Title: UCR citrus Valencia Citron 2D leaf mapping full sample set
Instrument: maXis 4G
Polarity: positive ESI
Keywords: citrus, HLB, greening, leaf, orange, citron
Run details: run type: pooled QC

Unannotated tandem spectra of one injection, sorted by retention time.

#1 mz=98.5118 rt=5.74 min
main peaks, over 20%: 87.0034,96.0095
other peaks, up to 20%: 77.9988,82.9977,88.0064,90.9481,95.0123,96.0443

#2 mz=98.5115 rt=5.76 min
main peaks, over 20%: 87.0032,96.0088
other peaks, up to 20%: 77.9973,86.0057,87.0395,88.0007,88.9507,97.0090

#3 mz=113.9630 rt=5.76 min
main peaks, over 20%: 90.9467,113.9630
other peaks, up to 20%: 81.9943,89.9683,91.0012,91.9513,91.9992,92.9983,97.0122,100.0063,100.9463,103.0062,108.9629

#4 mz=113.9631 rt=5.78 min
main peaks, over 20%: 90.9470,113.9628
other peaks, up to 20%: 89.9473,91.0017,91.9981,97.9248,99.0026,100.0084,100.9428,101.0031,101.9441,102.9843,103.0094,108.9633

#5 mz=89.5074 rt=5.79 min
main peaks, over 20%: 87.0038
other peaks, up to 20%: 77.9986,86.0050,88.0038

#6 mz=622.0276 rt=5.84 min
main peaks, over 20%: 622.0296
other peaks, up to 20%: 114.0493,189.0352,246.9179,252.9281,253.7868,309.9455,333.9507,337.0225,393.9681,455.9852,477.9814,529.8940,540.0081

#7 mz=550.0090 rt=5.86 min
main peaks, over 20%: 115.9576,133.9682,526.9976,529.4891
other peaks, up to 20%: 164.9421,217.9223,229.9295,292.9409,321.9171,351.1807,481.3300,526.4982,527.4950,528.1824

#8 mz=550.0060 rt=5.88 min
main peaks, over 20%: 526.9911,528.9981
other peaks, up to 20%: 115.9568,160.9936,321.9325,359.9635,459.1828,463.0664,502.9073,523.9055,527.2372,527.4946,527.9963,530.9976

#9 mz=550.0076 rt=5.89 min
main peaks, over 20%: 526.9919,527.4805
other peaks, up to 20%: 133.9714,172.8999,237.1038,259.9314,293.3620,305.9093,369.0355,399.8674,476.0819,478.2473,512.1533,523.9376

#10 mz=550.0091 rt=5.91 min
main peaks, over 20%: 526.9935,527.4969
other peaks, up to 20%: 115.9603,133.9678,296.9814,320.9026,408.8079,439.3132,469.9844,482.4307,515.4845,528.0018,528.5841,529.0048

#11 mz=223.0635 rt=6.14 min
main peaks, over 20%: 87.9404,141.9561,153.9599,155.9704,159.9685,163.9947,181.9845,182.0401,182.9322,186.0387,200.9737,201.9417,223.0635
other peaks, up to 20%: 144.9841

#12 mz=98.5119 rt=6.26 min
main peaks, over 20%: 87.0037,96.0090
other peaks, up to 20%: 82.9955,86.0023,95.9480,96.9369

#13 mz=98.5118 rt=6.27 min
main peaks, over 20%: 87.0033,96.0077
other peaks, up to 20%: 78.0010,84.0402,86.0060,87.8939,88.0886,90.0197,90.9498,95.0124,95.0277,96.0321,96.0805,97.0084

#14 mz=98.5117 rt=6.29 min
main peaks, over 20%: 87.0040,96.0089
other peaks, up to 20%: 77.9982,79.0007,82.9960,85.9925,86.0057,86.0386,87.0436,95.0112,97.0084

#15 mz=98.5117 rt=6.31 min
main peaks, over 20%: 77.9965,87.0037,96.0088,97.0102
other peaks, up to 20%: 78.0277,78.9979,82.9946,88.0071,90.9470,91.1024

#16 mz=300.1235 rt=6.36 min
main peaks, over 20%: 268.0970,269.1002
other peaks, up to 20%: 184.1113,185.1141,212.1068,213.1044,286.1060,300.1218

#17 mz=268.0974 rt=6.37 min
main peaks, over 20%: 268.0979
other peaks, up to 20%: 82.0274,141.0584,155.0015,155.9695,169.9896,184.0998,185.9832,196.1145,208.9798,219.9478,221.9295,245.0522,246.0483

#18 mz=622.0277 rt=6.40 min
main peaks, over 20%: 622.0296
other peaks, up to 20%: 245.9363,272.9346,293.3350,331.9481,379.8210,381.9458,393.9778,473.9923,477.9860,540.0110,540.8635,578.9807,598.1787

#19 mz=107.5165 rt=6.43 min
main peaks, over 20%: 86.0063,95.0120
other peaks, up to 20%: 88.9542,89.9561,95.0612,98.9429,99.0141

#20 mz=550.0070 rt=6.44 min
main peaks, over 20%: 133.9701,526.9927,527.4927
other peaks, up to 20%: 115.9614,117.0926,275.1448,287.8513,496.4921,525.9961,527.3341,527.9962,529.0038,531.0011,538.0020

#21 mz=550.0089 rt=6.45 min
main peaks, over 20%: 133.9686,526.9927
other peaks, up to 20%: 113.9655,115.9603,253.9406,300.9388,364.8478,378.2495,398.9213,454.9391,472.2923,508.9863,527.4858,540.9236

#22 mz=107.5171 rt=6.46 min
main peaks, over 20%: 80.9374,86.0074,90.9006,90.9337,96.0073,98.9586,105.0102

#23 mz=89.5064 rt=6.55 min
main peaks, over 20%: 87.0035
other peaks, up to 20%: 77.9992,86.0059,87.0326,88.0040

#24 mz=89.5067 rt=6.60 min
main peaks, over 20%: 87.0033
other peaks, up to 20%: 77.9988,86.0043

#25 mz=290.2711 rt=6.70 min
main peaks, over 20%: 290.2678
other peaks, up to 20%: 133.9686,149.9445,166.9947,204.8879,209.9518,225.0476,229.0385,242.2491,248.8891,250.9838,267.0090,272.2558

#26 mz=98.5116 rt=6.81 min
main peaks, over 20%: 87.0034,96.0093
other peaks, up to 20%: 77.9986,80.9353,82.9975,86.0056,88.0031,88.0300,90.9448,92.9385,97.0070

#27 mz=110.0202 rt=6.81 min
main peaks, over 20%: 87.0038,96.0092,99.0130
other peaks, up to 20%: 77.9989,82.9943,86.0049,87.0376,90.9477,92.9030,95.0091,97.0087,99.9469,105.0136,110.0210

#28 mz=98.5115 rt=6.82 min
main peaks, over 20%: 87.0034,96.0091
other peaks, up to 20%: 77.9982,86.0071,87.0736,88.0123,88.9305,89.9509,90.9463,95.0105

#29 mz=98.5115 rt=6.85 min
main peaks, over 20%: 87.0042,96.0083
other peaks, up to 20%: 77.9987,80.9377,88.0054,88.9287,89.0690,89.8960,89.9508,90.9485,96.1101,97.0092

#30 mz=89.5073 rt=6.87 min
main peaks, over 20%: 87.0034
other peaks, up to 20%: 77.9974,88.0036

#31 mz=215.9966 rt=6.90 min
main peaks, over 20%: 130.9668,131.9767,142.9523,150.9693,150.9955,151.9402,156.9878,173.9887,174.9549,183.1024,190.0490,191.9938,203.7989,204.0680

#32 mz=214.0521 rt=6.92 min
main peaks, over 20%: 113.9620,131.9742,200.0373,214.0503
other peaks, up to 20%: 90.9453,114.9652,131.9318,149.9402,150.9749,168.0778,173.9839,185.1141,212.0901,212.1100

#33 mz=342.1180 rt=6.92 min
main peaks, over 20%: 268.0981
other peaks, up to 20%: 184.1127,185.1139,212.1075,269.1015,286.1087,326.0489,327.0835,340.1017

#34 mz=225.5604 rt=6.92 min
main peaks, over 20%: 200.0361,214.0516
other peaks, up to 20%: 113.9633,114.9634,131.9736,160.0058,184.1130,199.0389,201.0393,205.0540,212.1070,213.0535,215.0585,223.0540

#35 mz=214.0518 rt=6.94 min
main peaks, over 20%: 200.0373,214.0513
other peaks, up to 20%: 113.9625,131.9278,131.9754,132.9627,149.9399,150.9740,155.9735,172.9558,173.9851,184.1118,203.1024,212.1048

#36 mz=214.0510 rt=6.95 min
main peaks, over 20%: 113.9639,127.9665,131.9313,131.9760,132.9583,149.9393,151.9374,172.9513,189.9720,200.0352,214.0515
other peaks, up to 20%: 95.0832,172.9745,203.8191

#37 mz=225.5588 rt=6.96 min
main peaks, over 20%: 131.9742,200.0359,214.0498
other peaks, up to 20%: 113.9616,148.9671,159.9716,160.0053,201.9764,204.9503,205.0544,209.0405,212.1041,215.0482,223.0522

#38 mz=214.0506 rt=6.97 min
main peaks, over 20%: 113.9638,125.9832,129.9958,131.9728,149.9386,155.9725,172.9546,173.9885,189.9694,190.0018,192.0019,200.0340,204.0620,214.0515

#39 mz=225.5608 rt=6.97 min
main peaks, over 20%: 113.9640,129.9934,131.9728,141.9607,159.9304,159.9692,184.9602,200.0334,214.0510
other peaks, up to 20%: 129.9786,148.9736,161.9740,213.0514,224.0546

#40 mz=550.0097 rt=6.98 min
main peaks, over 20%: 115.9618,133.9700,526.9929
other peaks, up to 20%: 160.0478,268.9167,272.9143,348.8008,385.8495,470.9629,470.9884,476.1385,505.9747,526.4969,527.4837

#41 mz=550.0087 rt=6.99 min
main peaks, over 20%: 133.9678,525.9879,526.9929,527.5001
other peaks, up to 20%: 115.9574,151.9780,184.9554,248.9237,250.8739,292.1366,330.9925,497.7863,527.9888,528.4783

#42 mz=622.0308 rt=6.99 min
main peaks, over 20%: 622.0310
other peaks, up to 20%: 185.9513,224.9784,252.9321,291.8247,299.6927,329.9727,331.9585,354.9427,359.1259,510.2797,539.7798,540.0054,578.0959

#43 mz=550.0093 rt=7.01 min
main peaks, over 20%: 526.9915,527.4949
other peaks, up to 20%: 115.8860,115.9601,133.9720,264.8564,347.1943,352.1739,359.8429,458.9547,481.2180,519.0077,528.1109,537.5148

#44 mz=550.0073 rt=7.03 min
main peaks, over 20%: 115.9571,133.9694,526.4978,526.9875
other peaks, up to 20%: 149.9576,248.9140,254.8997,261.9572,355.0891,423.8221,446.9293,470.9855,475.4503,487.0211

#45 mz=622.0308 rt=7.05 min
main peaks, over 20%: 622.0339
other peaks, up to 20%: 226.9122,267.9392,287.9435,362.3771,391.9814,455.9926,461.9055,477.9826,512.2384,516.1662,522.8846,541.6917,543.0287

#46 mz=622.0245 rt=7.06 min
main peaks, over 20%: 622.0267
other peaks, up to 20%: 144.1382,185.9428,210.9257,228.9131,245.9465,269.9319,359.1448,421.7437,430.8373,474.0967,477.9920,508.4056,549.2572

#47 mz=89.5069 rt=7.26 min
main peaks, over 20%: 87.0038
other peaks, up to 20%: 77.9983,86.0053

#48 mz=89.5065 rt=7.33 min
main peaks, over 20%: 87.0036
other peaks, up to 20%: 77.9977,82.9949,86.0060,88.0028

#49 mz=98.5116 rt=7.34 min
main peaks, over 20%: 87.0044,96.0088
other peaks, up to 20%: 77.9979,80.9389,82.9952,88.0256,90.9480,93.0017,95.0110

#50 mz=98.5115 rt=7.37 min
main peaks, over 20%: 87.0031,96.0094
other peaks, up to 20%: 77.9893,78.0018,80.9400,86.0066,90.9541,95.0141,97.0084

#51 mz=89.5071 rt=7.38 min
main peaks, over 20%: 87.0039
other peaks, up to 20%: 77.9987,86.0050

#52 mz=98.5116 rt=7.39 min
main peaks, over 20%: 87.0039,96.0080
other peaks, up to 20%: 77.9981,82.9979,89.0005,89.9611,90.0059,94.0133,95.0112,97.0098

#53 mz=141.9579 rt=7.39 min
main peaks, over 20%: 90.9491,108.9574,112.9570,113.9630,121.9647,130.9678,132.9445
other peaks, up to 20%: 89.9506,97.9660,100.9471,118.9477,123.0882,131.9639,132.9722

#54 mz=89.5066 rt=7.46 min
main peaks, over 20%: 87.0039
other peaks, up to 20%: 77.9986,86.0067

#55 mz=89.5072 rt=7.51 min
main peaks, over 20%: 87.0041
other peaks, up to 20%: 77.9982,86.0064

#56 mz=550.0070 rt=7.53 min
main peaks, over 20%: 526.9944,527.4894
other peaks, up to 20%: 115.9607,133.9695,134.9665,301.8216,329.8068,362.0618,386.0001,419.4977,451.9529,474.4698,526.0185,538.5021

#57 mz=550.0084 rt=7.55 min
main peaks, over 20%: 133.9678,526.9940
other peaks, up to 20%: 141.9647,234.9591,270.3007,397.0514,454.3901,496.4892,527.4955,532.8629,538.5710,539.0123,540.7276,545.1547

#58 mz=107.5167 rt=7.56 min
main peaks, over 20%: 80.9419,86.0060,87.0001,95.0105,96.0080,97.9531,98.9395

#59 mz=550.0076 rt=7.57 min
main peaks, over 20%: 133.9728,526.9871,527.4940,528.4958
other peaks, up to 20%: 115.9622,144.9970,155.0693,190.8792,236.9607,279.1209,394.0954,453.9721,470.7151,526.4883

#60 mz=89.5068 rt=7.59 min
main peaks, over 20%: 87.0039
other peaks, up to 20%: 78.0006,86.0073,88.0014
